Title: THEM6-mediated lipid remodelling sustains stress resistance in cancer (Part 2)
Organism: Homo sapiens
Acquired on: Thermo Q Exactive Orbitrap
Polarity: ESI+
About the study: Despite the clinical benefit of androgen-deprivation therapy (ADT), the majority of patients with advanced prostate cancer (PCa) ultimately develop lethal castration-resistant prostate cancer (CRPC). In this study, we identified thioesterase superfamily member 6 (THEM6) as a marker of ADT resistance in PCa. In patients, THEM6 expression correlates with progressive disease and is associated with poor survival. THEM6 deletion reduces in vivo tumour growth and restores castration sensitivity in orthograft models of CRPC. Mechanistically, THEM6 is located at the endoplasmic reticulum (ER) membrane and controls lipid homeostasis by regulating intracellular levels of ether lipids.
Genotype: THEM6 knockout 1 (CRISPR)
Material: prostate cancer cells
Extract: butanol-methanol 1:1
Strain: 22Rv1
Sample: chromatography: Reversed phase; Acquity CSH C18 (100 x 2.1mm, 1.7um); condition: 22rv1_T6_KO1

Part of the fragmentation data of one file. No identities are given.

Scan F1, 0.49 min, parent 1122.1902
(1074.6598 | 100)
(1048.6461 | 32)
(1031.6306 | 35)
(1030.6392 | 81)
(986.6193 | 45)
(900.5728 | 33)
(881.5317 | 31)
(872.5536 | 49)
(855.5373 | 40)
(766.4822 | 36)
(723.4519 | 37)
(679.4108 | 45)
(634.4028 | 33)
(617.3737 | 34)
(503.3163 | 33)
(502.3234 | 84)
(485.2985 | 35)
(441.2704 | 92)

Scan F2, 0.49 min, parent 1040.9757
(1031.6327 | 71)
(987.6320 | 64)
(942.5836 | 98)
(898.5641 | 95)
(855.5126 | 100)
(810.5048 | 87)
(766.4801 | 89)
(749.4608 | 60)
(661.4067 | 72)
(635.4058 | 65)
(590.3765 | 65)
(547.3455 | 66)
(546.3533 | 60)
(503.3142 | 89)
(485.2969 | 97)
(459.2864 | 69)
(415.2555 | 87)
(414.2706 | 96)

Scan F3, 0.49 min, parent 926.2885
(916.5709 | 35)
(855.5359 | 27)
(811.5029 | 28)
(810.4838 | 27)
(806.7200 | 28)
(793.4825 | 27)
(679.4207 | 29)
(678.4282 | 36)
(661.3976 | 28)
(652.4211 | 33)
(617.3801 | 26)
(591.3624 | 29)
(590.3723 | 30)
(573.3555 | 29)
(547.3395 | 40)
(459.2790 | 26)
(441.2698 | 100)
(415.2562 | 36)

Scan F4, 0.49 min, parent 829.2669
(635.3939 | 37)
(591.3630 | 42)
(547.3361 | 56)
(529.3232 | 30)
(503.3074 | 24)
(485.2954 | 100)
(459.2827 | 36)
(441.2701 | 50)
(415.2565 | 48)

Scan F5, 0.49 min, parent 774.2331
(740.4695 | 37)
(722.4567 | 34)
(678.4326 | 32)
(635.3912 | 43)
(564.3629 | 35)
(520.3342 | 38)
(503.3105 | 41)
(485.2965 | 41)
(459.2860 | 100)
(415.2568 | 63)

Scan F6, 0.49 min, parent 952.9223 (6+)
(5098.0542 | 37)
(3211.3501 | 34)
(2484.5635 | 31)
(2298.9856 | 32)
(1546.4296 | 33)
(1334.2781 | 29)
(1146.4343 | 28)
(1048.6488 | 32)
(960.6003 | 34)
(899.5543 | 30)
(570.8978 | 23)
(485.2997 | 35)
(441.2715 | 39)
(419.9567 | 22)
(415.2545 | 26)
(397.2435 | 100)

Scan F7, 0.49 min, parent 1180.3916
(810.5269 | 100)
(773.5884 | 95)
(404.9578 | 77)

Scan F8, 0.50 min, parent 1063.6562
(1048.6498 | 25)
(1031.6339 | 54)
(1004.6252 | 26)
(987.6069 | 22)
(916.5715 | 30)
(899.5522 | 37)
(898.5599 | 34)
(854.5391 | 32)
(766.4788 | 27)
(679.4158 | 22)
(634.4027 | 22)
(617.3790 | 31)
(591.3718 | 26)
(547.3326 | 22)
(529.3262 | 34)
(459.2865 | 28)
(441.2717 | 100)
(415.2565 | 29)

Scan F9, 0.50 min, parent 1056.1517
(1050.8569 | 28)
(1031.6373 | 29)
(1004.6187 | 31)
(986.6106 | 37)
(960.5955 | 35)
(828.5269 | 35)
(784.4899 | 30)
(722.4453 | 26)
(645.0020 | 26)
(590.3806 | 38)
(573.3574 | 30)
(565.3646 | 26)
(546.3568 | 25)
(502.3226 | 29)
(459.2897 | 26)
(441.2696 | 100)
(415.2558 | 82)
(414.2712 | 43)

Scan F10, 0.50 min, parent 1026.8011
(987.5967 | 34)
(960.5965 | 46)
(942.5829 | 38)
(899.5496 | 39)
(855.5225 | 87)
(854.5321 | 41)
(784.4919 | 34)
(767.4730 | 33)
(766.4848 | 37)
(723.4479 | 39)
(661.4024 | 41)
(564.3616 | 35)
(547.3313 | 38)
(546.3452 | 38)
(503.3105 | 34)
(485.2974 | 54)
(441.2707 | 92)
(415.2551 | 100)

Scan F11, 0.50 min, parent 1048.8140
(1030.6356 | 40)
(994.0496 | 30)
(987.6212 | 31)
(986.6148 | 31)
(960.5994 | 51)
(943.5873 | 35)
(916.5492 | 37)
(898.5583 | 38)
(811.5062 | 40)
(784.4854 | 32)
(740.4662 | 45)
(722.4463 | 31)
(705.4482 | 30)
(635.3869 | 40)
(574.3579 | 29)
(502.3190 | 39)
(441.2703 | 100)
(415.2546 | 33)

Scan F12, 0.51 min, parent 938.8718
(898.5743 | 33)
(872.5493 | 40)
(870.5305 | 37)
(855.5323 | 47)
(828.5189 | 36)
(810.5107 | 38)
(766.4866 | 49)
(652.4081 | 33)
(634.3993 | 32)
(617.3765 | 32)
(503.3061 | 40)
(502.3210 | 38)
(485.2973 | 91)
(476.3031 | 31)
(459.2825 | 52)
(441.2737 | 100)
(415.2576 | 56)
(414.2729 | 33)

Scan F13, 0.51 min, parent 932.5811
(895.2811 | 53)
(776.0298 | 52)
(631.6550 | 50)
(617.3734 | 51)
(591.3644 | 75)
(547.3327 | 61)
(503.3093 | 76)
(476.3038 | 65)
(441.2709 | 100)
(415.2577 | 60)

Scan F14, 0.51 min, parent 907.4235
(899.5463 | 51)
(881.5364 | 36)
(828.5062 | 45)
(827.7720 | 36)
(811.4969 | 32)
(784.4868 | 34)
(723.4470 | 36)
(705.4281 | 31)
(678.4257 | 44)
(668.7354 | 30)
(661.4084 | 29)
(617.3803 | 34)
(573.3546 | 51)
(503.3114 | 42)
(496.4112 | 30)
(459.2853 | 51)
(458.2996 | 33)
(441.2701 | 100)

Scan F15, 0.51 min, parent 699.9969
(564.3634 | 59)
(504.7916 | 63)
(459.2868 | 53)
(432.2809 | 47)
(415.2587 | 100)

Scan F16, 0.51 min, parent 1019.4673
(1004.6133 | 88)
(999.8897 | 66)
(981.0903 | 69)
(914.5359 | 69)
(867.5259 | 74)
(811.4929 | 81)
(782.4908 | 84)
(617.3779 | 80)
(599.3970 | 60)
(557.5186 | 57)
(550.2935 | 62)
(550.1968 | 53)
(529.3257 | 100)
(503.3084 | 62)
(485.2985 | 74)
(441.8228 | 56)
(441.2685 | 98)
(414.2703 | 59)

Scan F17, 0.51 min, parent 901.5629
(899.5488 | 32)
(872.5375 | 33)
(854.5401 | 52)
(828.5229 | 36)
(811.4939 | 31)
(784.4897 | 36)
(766.4774 | 33)
(696.4344 | 39)
(678.4312 | 37)
(591.3618 | 51)
(573.3441 | 39)
(547.3395 | 38)
(503.3078 | 45)
(485.2975 | 49)
(459.2811 | 53)
(441.2734 | 100)
(415.2583 | 34)
(414.2693 | 30)

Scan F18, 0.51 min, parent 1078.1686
(1074.6637 | 57)
(1030.6360 | 67)
(960.6038 | 75)
(956.9218 | 59)
(929.5866 | 60)
(916.5781 | 64)
(899.5496 | 78)
(898.5665 | 59)
(810.5269 | 68)
(634.4064 | 63)
(591.3713 | 56)
(529.3246 | 65)
(524.8260 | 58)
(502.3277 | 72)
(485.3006 | 68)
(459.2805 | 68)
(441.2708 | 100)
(414.2726 | 88)

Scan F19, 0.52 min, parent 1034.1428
(899.5589 | 30)
(898.5489 | 38)
(814.7685 | 31)
(811.5071 | 44)
(740.4559 | 36)
(722.4551 | 29)
(679.4108 | 29)
(642.7559 | 26)
(617.3745 | 32)
(529.3201 | 39)
(503.3083 | 43)
(485.2995 | 31)
(483.2807 | 28)
(459.2752 | 25)
(458.2951 | 26)
(441.2730 | 100)
(415.2564 | 43)
(414.2731 | 34)

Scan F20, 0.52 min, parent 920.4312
(855.5241 | 66)
(679.4188 | 88)
(634.4034 | 99)
(520.3353 | 57)
(503.3134 | 67)
(459.2841 | 85)
(441.2712 | 100)
(415.2575 | 53)

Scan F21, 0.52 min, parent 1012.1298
(960.6120 | 100)
(942.5883 | 80)
(855.5306 | 77)
(632.6915 | 62)
(610.3907 | 62)
(546.3390 | 52)
(503.3053 | 58)
(445.7491 | 57)
(415.2536 | 55)

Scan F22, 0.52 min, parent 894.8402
(855.5187 | 64)
(828.5085 | 55)
(814.5490 | 61)
(787.8237 | 67)
(767.4738 | 61)
(723.4429 | 100)
(722.4532 | 60)
(591.3693 | 66)
(564.7676 | 51)
(503.3095 | 62)
(502.3229 | 53)
(485.2955 | 51)
(459.2816 | 65)
(441.2704 | 86)
(415.2557 | 87)

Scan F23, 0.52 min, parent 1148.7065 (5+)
(5298.0874 | 100)
(4396.3579 | 94)
(2235.8572 | 76)
(2234.5491 | 66)
(399.2624 | 47)
(397.2452 | 65)

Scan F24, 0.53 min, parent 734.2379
(674.0373 | 100)
(547.3234 | 75)
(480.0345 | 81)
(458.2983 | 89)
(442.0602 | 70)

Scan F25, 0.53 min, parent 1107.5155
(1107.5157 | 100)
(849.1650 | 65)
(810.5168 | 64)
(485.2974 | 55)
(415.2538 | 41)

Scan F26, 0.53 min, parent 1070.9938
(1030.6406 | 83)
(998.8999 | 69)
(602.5760 | 73)
(485.2965 | 100)
(458.2998 | 84)
(441.2710 | 95)

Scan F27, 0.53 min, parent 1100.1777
(1097.6852 | 100)
(768.5193 | 97)
(711.4020 | 78)
(673.0581 | 77)

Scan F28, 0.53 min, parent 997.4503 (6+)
(5595.4121 | 100)
(3120.0198 | 82)
(1924.1981 | 78)
(1700.3595 | 71)
(1532.9434 | 81)
(1384.8318 | 80)
(1154.9110 | 66)
(986.6113 | 94)
(916.5579 | 77)
(898.5589 | 76)
(819.5204 | 61)
(737.4331 | 60)
(441.2713 | 88)
(415.2568 | 73)

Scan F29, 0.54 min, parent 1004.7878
(871.0565 | 100)
(722.9112 | 75)
(582.4584 | 76)
(454.0846 | 67)
(452.9554 | 65)
(415.9355 | 64)
(415.2545 | 86)
(401.9042 | 74)

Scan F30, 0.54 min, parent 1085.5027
(4891.2231 | 76)
(4048.8853 | 100)
(3477.4866 | 72)
(2200.2017 | 81)
(1220.1570 | 62)

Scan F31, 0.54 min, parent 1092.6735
(1044.1484 | 99)
(1014.0537 | 100)
(782.9829 | 97)
(651.4514 | 77)
(427.6092 | 78)

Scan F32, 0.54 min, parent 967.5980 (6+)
(4358.7051 | 100)
(3293.8835 | 74)
(2686.9910 | 70)
(2040.2576 | 72)
(1819.0530 | 69)
(1315.2355 | 74)
(1286.5236 | 63)
(827.2722 | 55)
(534.9424 | 50)
(397.2444 | 66)

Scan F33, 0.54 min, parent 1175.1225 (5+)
(4331.0615 | 100)
(1343.6360 | 78)
(1249.0431 | 87)
(594.3832 | 62)

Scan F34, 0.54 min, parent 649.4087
(591.3580 | 100)
(547.3385 | 84)
(475.2321 | 97)
(445.9361 | 74)

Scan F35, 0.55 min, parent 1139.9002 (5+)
(4954.8999 | 98)
(3041.1519 | 99)
(2561.4797 | 95)
(2520.7681 | 100)
(1699.0299 | 71)
(1201.3016 | 71)
(1046.2372 | 71)
(723.5743 | 73)
(430.3802 | 54)

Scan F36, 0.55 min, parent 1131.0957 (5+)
(5489.9492 | 85)
(4302.0493 | 100)
(3130.0071 | 74)
(3074.4346 | 72)
(2976.1184 | 86)
(2496.2920 | 72)
(2277.9978 | 75)
(704.5566 | 56)
(651.0268 | 49)
(556.6684 | 48)

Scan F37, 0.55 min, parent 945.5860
(793.8569 | 84)
(772.3694 | 80)
(767.4652 | 100)

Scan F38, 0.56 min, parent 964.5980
(961.3374 | 100)
(907.1364 | 95)
(855.0368 | 100)
(760.5143 | 97)
(674.4883 | 89)
(602.4178 | 87)
(589.1483 | 88)

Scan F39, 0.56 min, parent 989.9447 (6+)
(5453.9766 | 93)
(5281.2227 | 100)
(4965.6172 | 89)
(4703.8237 | 95)
(2865.8389 | 81)
(1336.8228 | 62)
(868.7471 | 64)
(501.1531 | 53)
(499.5601 | 50)
(433.0148 | 52)

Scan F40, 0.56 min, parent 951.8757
(762.3877 | 92)
(541.7533 | 100)
(447.4575 | 82)

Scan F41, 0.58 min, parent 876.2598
(5502.5869 | 100)
(3663.3286 | 75)
(3631.6001 | 72)

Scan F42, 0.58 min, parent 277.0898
(277.0892 | 100)
(228.8692 | 2)
(197.8629 | 2)
(102.8520 | 2)
(90.9767 | 4)
(82.9448 | 12)
(80.9481 | 18)
(78.8985 | 2)
(72.0068 | 2)
(55.9002 | 1)
(52.0244 | 1)

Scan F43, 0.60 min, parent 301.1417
(301.1407 | 100)
(254.8994 | 53)
(204.9232 | 12)
(186.9120 | 93)
(176.0660 | 14)
(176.0290 | 6)
(169.9859 | 4)
(165.0334 | 6)
(164.9306 | 44)
(96.9220 | 37)

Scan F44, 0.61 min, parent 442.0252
(374.0372 | 100)
(169.9860 | 5)

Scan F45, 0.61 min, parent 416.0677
(280.0923 | 100)
(280.0563 | 28)
(221.0186 | 27)
(104.1070 | 18)
(96.9220 | 11)

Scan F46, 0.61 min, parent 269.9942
(134.0190 | 100)

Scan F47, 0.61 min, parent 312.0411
(244.8705 | 6)
(244.0111 | 26)
(228.0377 | 6)
(184.9379 | 20)
(176.0658 | 100)
(176.0410 | 19)
(176.0291 | 17)
(176.0084 | 8)
(164.9301 | 7)

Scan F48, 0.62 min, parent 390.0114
(390.0107 | 100)
(344.8245 | 7)
(264.0816 | 13)
(254.8997 | 19)
(220.7782 | 2)
(207.0584 | 12)
(206.0552 | 20)
(185.9599 | 7)
(146.9827 | 2)
(105.1105 | 4)
(104.1070 | 10)

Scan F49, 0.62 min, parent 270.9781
(220.8966 | 18)
(202.8861 | 60)
(186.9121 | 5)
(135.0030 | 100)

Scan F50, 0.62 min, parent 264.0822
(264.0820 | 100)
(246.0717 | 21)
(228.0374 | 33)
(216.0611 | 6)
(206.0555 | 75)
(168.9640 | 25)
(164.9305 | 3)
(146.9820 | 15)
(134.0190 | 22)
(112.8957 | 5)

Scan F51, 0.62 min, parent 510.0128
(396.0189 | 13)
(390.0105 | 9)
(374.0374 | 100)

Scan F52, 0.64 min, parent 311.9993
(311.9992 | 5)
(252.9251 | 5)
(244.0114 | 100)
(228.0376 | 26)
(184.9379 | 81)
(176.0661 | 29)
(176.0436 | 5)
(176.0083 | 6)
(168.9640 | 17)
(164.9302 | 6)

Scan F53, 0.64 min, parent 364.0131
(296.0657 | 18)
(296.0252 | 69)
(286.8863 | 5)
(280.0921 | 12)
(236.9931 | 5)
(236.9514 | 19)
(228.0374 | 100)
(180.9045 | 5)
(168.9638 | 32)
(104.1072 | 11)

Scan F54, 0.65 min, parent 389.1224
(389.1219 | 6)
(206.0555 | 100)
(146.9820 | 8)
(104.1071 | 47)

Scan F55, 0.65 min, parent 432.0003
(374.0406 | 21)
(296.0638 | 8)
(296.0254 | 91)
(236.9522 | 17)
(228.0376 | 100)
(168.9638 | 22)
(104.1073 | 9)

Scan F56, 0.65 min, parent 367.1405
(367.1387 | 8)
(184.0736 | 100)
(104.1071 | 52)

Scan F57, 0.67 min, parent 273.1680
(273.1675 | 100)

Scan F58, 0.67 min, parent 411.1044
(411.1029 | 11)
(352.0298 | 49)
(322.0190 | 5)
(308.0040 | 48)
(228.0375 | 44)
(220.0714 | 38)
(206.0554 | 100)
(168.9651 | 9)
(160.9976 | 4)
(146.9820 | 5)
(122.9245 | 4)
(104.1070 | 5)
(86.0965 | 5)

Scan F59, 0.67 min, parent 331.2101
(331.2094 | 100)
(262.8430 | 1)
(228.0374 | 1)
(219.0834 | 1)
(184.0746 | 1)
(168.9641 | 3)
(98.9841 | 1)
(97.0186 | 1)

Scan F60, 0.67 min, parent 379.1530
(379.1520 | 100)
(311.9997 | 25)
(244.0117 | 83)
(228.0376 | 27)
(106.9508 | 73)
